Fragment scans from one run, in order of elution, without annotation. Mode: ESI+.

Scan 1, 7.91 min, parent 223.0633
VERY STRONG: [223.063]
MEDIUM: [207.031]
WEAK: [218.809 177.091 158.955 138.986]

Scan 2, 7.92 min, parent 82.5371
VERY STRONG: [71.029]
STRONG: [80.034 55.055]
MEDIUM: [77.008 58.998]
WEAK: [80.058 78.009 69.027 60.022 59.999 53.039 53.003]

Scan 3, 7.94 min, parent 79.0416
VERY STRONG: [79.042]
STRONG: [56.965 53.003]
MEDIUM: [55.018]
WEAK: [76.515 71.013 67.510 64.018 61.040 54.010 53.998 53.039 52.031 51.023 50.015]

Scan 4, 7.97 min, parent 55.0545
VERY STRONG: [55.055]
STRONG: [53.039]
MEDIUM: [53.003]
WEAK: [52.075 51.023]

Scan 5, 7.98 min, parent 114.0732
VERY STRONG: [72.937]
STRONG: [91.057 90.948]
MEDIUM: [108.958]
WEAK: [86.071 73.047 72.081 71.029]

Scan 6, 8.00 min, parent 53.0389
VERY STRONG: [53.039]
WEAK: [51.023 50.015]

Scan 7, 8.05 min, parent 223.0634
VERY STRONG: [223.062]
MEDIUM: [127.098]
WEAK: [128.071 108.931 50.897]

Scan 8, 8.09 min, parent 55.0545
VERY STRONG: [55.055]
STRONG: [53.039]
MEDIUM: [53.003]
WEAK: [51.023]

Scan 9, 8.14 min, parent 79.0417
VERY STRONG: [79.042]
STRONG: [56.965 53.003]
MEDIUM: [55.018]
WEAK: [76.515 71.013 67.510 58.505 54.010 53.998 53.039 52.031 51.023 50.015]

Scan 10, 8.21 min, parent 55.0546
VERY STRONG: [55.055]
STRONG: [53.039]
MEDIUM: [53.003]
WEAK: [51.023]

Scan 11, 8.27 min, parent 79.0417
VERY STRONG: [79.042]
STRONG: [56.965 53.003]
MEDIUM: [67.510 55.018]
WEAK: [77.013 76.515 71.013 64.018 61.040 54.010 53.998 53.039 52.031 52.018 51.023 50.015]

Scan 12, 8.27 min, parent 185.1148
VERY STRONG: [185.115]
MEDIUM: [126.091]
WEAK: [161.929 109.936]

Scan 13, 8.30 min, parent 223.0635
VERY STRONG: [223.063]
MEDIUM: [207.032 84.960]
WEAK: [68.923]

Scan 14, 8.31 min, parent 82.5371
VERY STRONG: [71.029]
STRONG: [80.034 55.055]
MEDIUM: [77.008 58.998]
WEAK: [80.058 60.022 59.999 56.965 54.034 53.003]

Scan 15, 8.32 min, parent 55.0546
VERY STRONG: [55.055]
STRONG: [53.039]
MEDIUM: [53.003]
WEAK: [52.953 51.023]

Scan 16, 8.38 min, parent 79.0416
VERY STRONG: [79.042]
STRONG: [56.965 53.003]
MEDIUM: [55.018]
WEAK: [76.515 71.013 67.510 58.505 54.010 53.998 53.039 52.031 50.016]

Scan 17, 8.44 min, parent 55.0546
VERY STRONG: [55.055]
STRONG: [53.039]
MEDIUM: [53.003]
WEAK: [51.023]

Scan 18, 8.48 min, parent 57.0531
VERY STRONG: [57.053]
WEAK: [53.998 53.003]

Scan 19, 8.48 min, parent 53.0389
VERY STRONG: [53.039]
WEAK: [51.023 50.015]

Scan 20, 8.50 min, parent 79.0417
VERY STRONG: [79.042]
STRONG: [56.965 53.003]
MEDIUM: [55.018]
WEAK: [76.515 73.028 71.013 67.510 64.019 54.010 53.998 53.039 52.031 51.023 50.016]

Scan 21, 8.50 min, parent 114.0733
VERY STRONG: [72.937]
STRONG: [91.057 90.948]
MEDIUM: [108.958 73.047]
WEAK: [80.034 72.081 71.029 70.065]

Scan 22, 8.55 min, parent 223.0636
VERY STRONG: [223.063]
MEDIUM: [207.032 190.094 184.826]

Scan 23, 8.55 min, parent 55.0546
VERY STRONG: [55.055]
STRONG: [53.039]
MEDIUM: [53.003]
WEAK: [51.023]

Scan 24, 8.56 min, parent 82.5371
VERY STRONG: [71.029]
STRONG: [80.034 55.055]
MEDIUM: [77.008 58.998]
WEAK: [80.058 78.010 69.027 62.024 60.022 59.999 56.965 54.042 53.003]

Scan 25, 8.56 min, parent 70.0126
VERY STRONG: [56.965]
MEDIUM: [67.510]
WEAK: [58.505 53.039]

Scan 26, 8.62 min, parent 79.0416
VERY STRONG: [79.042]
STRONG: [56.965 53.003]
MEDIUM: [76.515 55.018]
WEAK: [77.013 71.013 67.510 58.505 54.010 53.998 53.039 52.031 51.023 50.015]

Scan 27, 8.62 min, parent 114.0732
VERY STRONG: [72.937]
STRONG: [91.057 90.948]
MEDIUM: [108.958 73.047]
WEAK: [96.080 86.071 79.054 72.081 69.070]

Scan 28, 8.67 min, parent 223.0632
VERY STRONG: [223.063]
MEDIUM: [199.997]
WEAK: [111.084 85.892 75.035]

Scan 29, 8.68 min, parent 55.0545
VERY STRONG: [55.055]
STRONG: [53.039]
MEDIUM: [53.003]
WEAK: [51.023]

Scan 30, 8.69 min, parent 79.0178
VERY STRONG: [56.965 53.003]
STRONG: [55.018]
MEDIUM: [76.515 67.510 52.031]
WEAK: [77.013 71.013 64.018 58.505 54.010 53.998 53.039 51.023 50.015]

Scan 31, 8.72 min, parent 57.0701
VERY STRONG: [53.003]
MEDIUM: [55.055]

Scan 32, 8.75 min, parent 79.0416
VERY STRONG: [79.042]
STRONG: [56.965 53.003]
MEDIUM: [55.018]
WEAK: [77.013 76.515 71.013 67.510 64.018 61.040 54.010 53.998 53.039 52.031 51.023 50.015]

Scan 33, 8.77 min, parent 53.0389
VERY STRONG: [53.039]
WEAK: [51.023 50.016]

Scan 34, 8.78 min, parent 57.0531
VERY STRONG: [57.053]
WEAK: [53.003]

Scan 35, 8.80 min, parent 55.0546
VERY STRONG: [55.055]
STRONG: [53.039]
MEDIUM: [53.003]
WEAK: [51.023]

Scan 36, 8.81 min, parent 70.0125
VERY STRONG: [56.965]
MEDIUM: [67.510]
WEAK: [58.505 53.039]

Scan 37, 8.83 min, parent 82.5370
VERY STRONG: [71.029]
STRONG: [80.034 55.055]
MEDIUM: [77.009 58.998]
WEAK: [80.058 78.009 69.027 67.042 65.962 62.024 60.022 53.003]

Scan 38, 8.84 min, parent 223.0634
VERY STRONG: [223.063]
WEAK: [127.910 80.975]

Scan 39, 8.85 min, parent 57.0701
VERY STRONG: [53.003]

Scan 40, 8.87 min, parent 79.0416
VERY STRONG: [79.042]
STRONG: [56.965 53.003]
MEDIUM: [76.515 55.018]
WEAK: [71.013 67.510 64.018 54.010 53.998 53.039 52.031 51.023 50.015]

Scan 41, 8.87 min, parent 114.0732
VERY STRONG: [72.937]
STRONG: [91.057 90.948]
MEDIUM: [108.958 73.047]
WEAK: [86.071 80.034 72.081 71.029]

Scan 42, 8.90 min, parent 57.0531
VERY STRONG: [57.053]
WEAK: [53.003]

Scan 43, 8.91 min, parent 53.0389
VERY STRONG: [53.039]
WEAK: [51.023 50.015]

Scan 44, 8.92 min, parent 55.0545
VERY STRONG: [55.055]
STRONG: [53.039]
MEDIUM: [53.003]
WEAK: [51.023]

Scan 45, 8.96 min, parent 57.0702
VERY STRONG: [53.003]

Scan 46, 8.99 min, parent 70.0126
VERY STRONG: [56.965]
MEDIUM: [67.510]
WEAK: [58.505]

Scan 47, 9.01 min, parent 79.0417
VERY STRONG: [79.042]
STRONG: [56.965 53.003]
MEDIUM: [55.018]
WEAK: [77.013 76.515 71.013 67.510 64.018 58.505 54.010 53.998 53.039 52.031 52.019 51.023 50.016]

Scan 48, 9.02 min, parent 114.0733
VERY STRONG: [91.057 72.937]
STRONG: [90.948]
MEDIUM: [108.958 73.047]
WEAK: [86.071 80.034 72.081 71.029]

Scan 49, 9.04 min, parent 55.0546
VERY STRONG: [55.055]
STRONG: [53.039]
MEDIUM: [53.003]
WEAK: [51.023]

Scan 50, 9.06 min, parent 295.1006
VERY STRONG: [238.080 181.058]
STRONG: [295.100]
WEAK: [277.217 225.048 210.092 156.032 125.857 115.943 91.080 66.092 60.011]

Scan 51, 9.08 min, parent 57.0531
VERY STRONG: [57.053]
WEAK: [55.018 53.003]

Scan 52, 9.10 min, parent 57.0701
VERY STRONG: [53.003]

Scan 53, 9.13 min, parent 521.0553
VERY STRONG: [355.030 329.050]
STRONG: [373.040 311.040]
WEAK: [415.088 397.075 371.098 353.085 337.019 311.076 293.027 243.034 225.024 199.045 181.035]

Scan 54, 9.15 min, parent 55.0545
VERY STRONG: [55.055]
STRONG: [53.039]
MEDIUM: [53.003]
WEAK: [51.023]

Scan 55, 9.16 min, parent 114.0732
VERY STRONG: [91.057]
STRONG: [72.937]
MEDIUM: [90.948 73.047]
WEAK: [108.958 107.007 93.037 93.010 86.071 79.021 72.081 68.050]

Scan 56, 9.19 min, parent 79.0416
VERY STRONG: [79.042]
STRONG: [53.003]
MEDIUM: [56.965 55.018]
WEAK: [76.515 71.013 67.510 64.018 54.010 53.998 53.039 52.031 51.023 50.016]

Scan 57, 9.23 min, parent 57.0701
VERY STRONG: [53.003]

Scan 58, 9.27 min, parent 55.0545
VERY STRONG: [55.055]
STRONG: [53.039]
MEDIUM: [53.003]
WEAK: [51.023]

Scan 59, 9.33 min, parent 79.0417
VERY STRONG: [79.042]
STRONG: [53.003]
MEDIUM: [56.965 55.018]
WEAK: [76.515 73.028 71.013 67.510 54.010 53.998 53.039 52.031 51.023 50.016]

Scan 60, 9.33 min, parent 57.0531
VERY STRONG: [57.053]
WEAK: [53.003]

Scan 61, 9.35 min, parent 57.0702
VERY STRONG: [53.003]

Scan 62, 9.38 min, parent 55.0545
VERY STRONG: [55.055]
STRONG: [53.039]
MEDIUM: [53.003]
WEAK: [51.023]

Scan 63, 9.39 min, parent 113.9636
VERY STRONG: [91.057 72.937]
STRONG: [90.948]
MEDIUM: [113.964 108.958 73.047]
WEAK: [93.037 86.071 80.034 72.081 71.029 68.050]

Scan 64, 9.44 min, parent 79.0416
VERY STRONG: [79.042]
STRONG: [53.003]
MEDIUM: [56.965 55.018]
WEAK: [76.515 71.013 67.510 54.010 53.998 53.039 52.031 51.023 50.015]

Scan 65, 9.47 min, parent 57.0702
VERY STRONG: [53.003]

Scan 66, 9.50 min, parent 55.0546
VERY STRONG: [55.055]
STRONG: [53.039]
MEDIUM: [53.003]
WEAK: [51.023]

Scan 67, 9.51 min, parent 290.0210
VERY STRONG: [290.022]
STRONG: [190.068 180.113]
MEDIUM: [253.055 222.058 188.071]
WEAK: [255.053 254.044 252.048 220.061 218.087 216.091 70.963]

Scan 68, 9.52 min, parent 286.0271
VERY STRONG: [286.027]
STRONG: [188.071 180.113]
MEDIUM: [251.058 220.061 216.090]
WEAK: [250.051 198.079 153.102 138.053]

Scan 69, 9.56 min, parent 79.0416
VERY STRONG: [79.042]
STRONG: [53.003]
MEDIUM: [56.965 55.018]
WEAK: [76.515 73.028 71.013 67.510 64.018 54.010 53.998 53.039 52.031 51.023 50.016]

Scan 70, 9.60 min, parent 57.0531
VERY STRONG: [57.053]
WEAK: [53.003]

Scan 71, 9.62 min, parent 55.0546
VERY STRONG: [55.055]
STRONG: [53.039]
MEDIUM: [53.003]
WEAK: [51.023]

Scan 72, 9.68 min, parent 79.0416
VERY STRONG: [79.042]
STRONG: [53.003]
MEDIUM: [56.965 55.018]
WEAK: [77.013 76.515 71.013 67.510 64.018 54.010 53.998 53.039 52.031 51.023 50.015]

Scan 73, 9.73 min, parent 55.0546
VERY STRONG: [55.055]
STRONG: [53.039]
MEDIUM: [53.003]
WEAK: [51.023]

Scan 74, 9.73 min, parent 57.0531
VERY STRONG: [57.053]
WEAK: [53.003]

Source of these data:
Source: Homo sapiens
Material: serum (reference material SRM 909c)
Method: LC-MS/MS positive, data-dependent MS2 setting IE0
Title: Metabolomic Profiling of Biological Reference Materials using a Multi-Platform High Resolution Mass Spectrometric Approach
